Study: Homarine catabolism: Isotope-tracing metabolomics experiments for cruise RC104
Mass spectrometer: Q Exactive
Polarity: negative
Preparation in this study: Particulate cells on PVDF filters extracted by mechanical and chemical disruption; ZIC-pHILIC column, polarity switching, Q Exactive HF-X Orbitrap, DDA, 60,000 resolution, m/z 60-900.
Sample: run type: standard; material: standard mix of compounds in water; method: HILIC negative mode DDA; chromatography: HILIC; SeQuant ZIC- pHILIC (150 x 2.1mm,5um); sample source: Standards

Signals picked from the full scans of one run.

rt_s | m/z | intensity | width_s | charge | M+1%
1013 | 284.2677 | 1.3e4 | 40 | - | -
1013 | 160.9484 | 1.2e4 | 14 | - | -
1013 | 93.0000 | 1.2e4 | 23 | - | -
1014 | 141.0003 | 6.7e4 | 26 | - | -
1014 | 147.0189 | 1.7e4 | 10 | - | -
1014 | 84.0442 | 1.3e4 | 19 | - | -
1014 | 132.0193 | 1.2e4 | 30 | - | -
1015 | 66.0085 | 5.3e4 | 14 | - | -
1015 | 147.0666 | 4.6e4 | 35 | - | -
1015 | 134.0713 | 3.2e4 | 7 | - | -
1015 | 160.0508 | 2.9e4 | 28 | - | -
1015 | 139.0502 | 2.6e4 | 19 | - | -
1015 | 94.0034 | 2.4e4 | 12 | - | -
1015 | 69.0081 | 2.1e4 | 38 | - | -
1015 | 201.0774 | 1.9e4 | 30 | - | -
1015 | 84.0271 | 1.9e4 | 28 | - | -
1015 | 185.0826 | 1.7e4 | 19 | - | -
1015 | 164.0821 | 1.7e4 | 29 | - | -
1015 | 114.0548 | 1.6e4 | 49 | - | -
1015 | 178.0614 | 1.6e4 | 11 | - | -
1015 | 151.0503 | 1.5e4 | 10 | - | -
1015 | 94.9125 | 1.4e4 | 39 | - | -
1015 | 156.0557 | 1.3e4 | 16 | - | -
1015 | 146.0543 | 1.2e4 | 10 | - | -
1015 | 225.0888 | 1.0e4 | 13 | - | -
1015 | 327.8744 | 9.9e3 | 12 | - | -
1016 | 136.9390 | 1.3e4 | 16 | - | -
1016 | 191.0568 | 1.2e4 | 36 | - | -
1016 | 290.9224 | 1.2e4 | 51 | - | -
1016 | 83.9929 | 1.1e4 | 19 | - | -
1016 | 103.0388 | 1.1e4 | 16 | - | -
1017 | 212.8737 | 5.2e4 | 7 | - | -
1017 | 98.9656 | 4.6e4 | 62 | - | -
1017 | 212.0173 | 3.3e4 | 16 | - | -
1017 | 121.0282 | 2.8e4 | 10 | - | -
1017 | 264.9105 | 2.6e4 | 15 | - | -
1017 | 62.9992 | 1.4e4 | 32 | - | -
1017 | 143.0703 | 1.1e4 | 11 | - | -
1017 | 306.8998 | 1.0e4 | 18 | - | -
1019 | 249.1455 | 6.3e4 | 21 | - | -
1019 | 212.2365 | 5.0e4 | 9 | - | -
1019 | 187.1445 | 4.2e4 | 16 | - | -
1019 | 265.4107 | 1.5e4 | 13 | - | -
1019 | 154.0864 | 1.1e4 | 13 | - | -
1020 | 128.0706 | 5.2e4 | 19 | - | -
1020 | 221.9430 | 1.8e4 | 6 | - | -
1020 | 90.9645 | 1.3e4 | 44 | - | -
1020 | 99.0551 | 1.0e4 | 17 | - | -
1021 | 288.9579 | 1.4e4 | 54 | - | -
1023 | 251.4225 | 1.7e4 | 28 | - | -
1023 | 318.8863 | 1.4e4 | 9 | - | -
1024 | 61.0363 | 2.2e4 | 6 | - | -
1024 | 71.0125 | 1.4e4 | 23 | - | -
1025 | 241.9229 | 1.9e4 | 44 | - | -
1025 | 215.9932 | 1.6e4 | 64 | - | -
1025 | 61.0037 | 1.3e4 | 24 | - | -
1025 | 212.9275 | 1.3e4 | 21 | - | -
1025 | 310.8974 | 1.1e4 | 16 | - | -
1025 | 117.0446 | 9.9e3 | 19 | - | -
1026 | 302.9215 | 1.1e4 | 10 | - | -
1028 | 211.2802 | 5.3e4 | 20 | - | -
1028 | 134.9598 | 3.9e4 | 46 | - | -
1028 | 61.9981 | 3.3e4 | 9 | - | -
1028 | 262.9016 | 1.7e4 | 6 | - | -
1028 | 96.9836 | 1.6e4 | 24 | - | -
1028 | 74.9967 | 1.6e4 | 65 | - | -
1029 | 162.0664 | 4.9e4 | 12 | - | -
1029 | 135.0553 | 3.4e4 | 27 | - | -
1029 | 161.0460 | 3.0e4 | 24 | - | -
1029 | 133.0396 | 2.8e4 | 7 | - | -
1029 | 150.0299 | 2.5e4 | 6 | - | -
1029 | 137.0458 | 1.9e4 | 16 | - | -
1029 | 160.0620 | 1.8e4 | 33 | - | -
1029 | 92.0322 | 1.6e4 | 50 | - | -
1029 | 184.0622 | 1.5e4 | 8 | - | -
1029 | 142.0400 | 1.1e4 | 12 | - | -
1029 | 151.0615 | 1.1e4 | 17 | - | -
1029 | 94.0398 | 1.1e4 | 25 | - | -
1030 | 211.9114 | 5.1e4 | 10 | - | -
1030 | 121.0283 | 3.5e4 | 10 | - | -
1030 | 78.9176 | 1.6e4 | 19 | - | -
1030 | 215.0822 | 1.5e4 | 29 | - | -
1030 | 179.9414 | 1.2e4 | 9 | - | -
1030 | 158.9627 | 9.8e3 | 14 | - | -
1031 | 251.9210 | 1.7e4 | 14 | - | -
1031 | 158.0463 | 1.3e4 | 10 | - | -
1031 | 273.9250 | 1.2e4 | 12 | - | -
1032 | 212.3618 | 1.0e4 | 11 | - | -
1034 | 116.9584 | 1.7e4 | 30 | - | -
1034 | 327.3752 | 1.0e4 | 9 | - | -
1035 | 238.9483 | 2.3e4 | 8 | - | -
1035 | 188.0570 | 2.1e4 | 6 | - | -
1035 | 178.0615 | 1.8e4 | 21 | - | -
1035 | 261.9131 | 1.7e4 | 29 | - | -
1035 | 157.0106 | 1.3e4 | 6 | - | -
1035 | 141.0295 | 1.3e4 | 15 | - | -
1035 | 185.0826 | 1.2e4 | 35 | - | -
1035 | 83.9929 | 9.9e3 | 14 | - | -
1037 | 90.9756 | 1.5e4 | 68 | - | -
1038 | 211.2793 | 4.5e4 | 10 | - | -
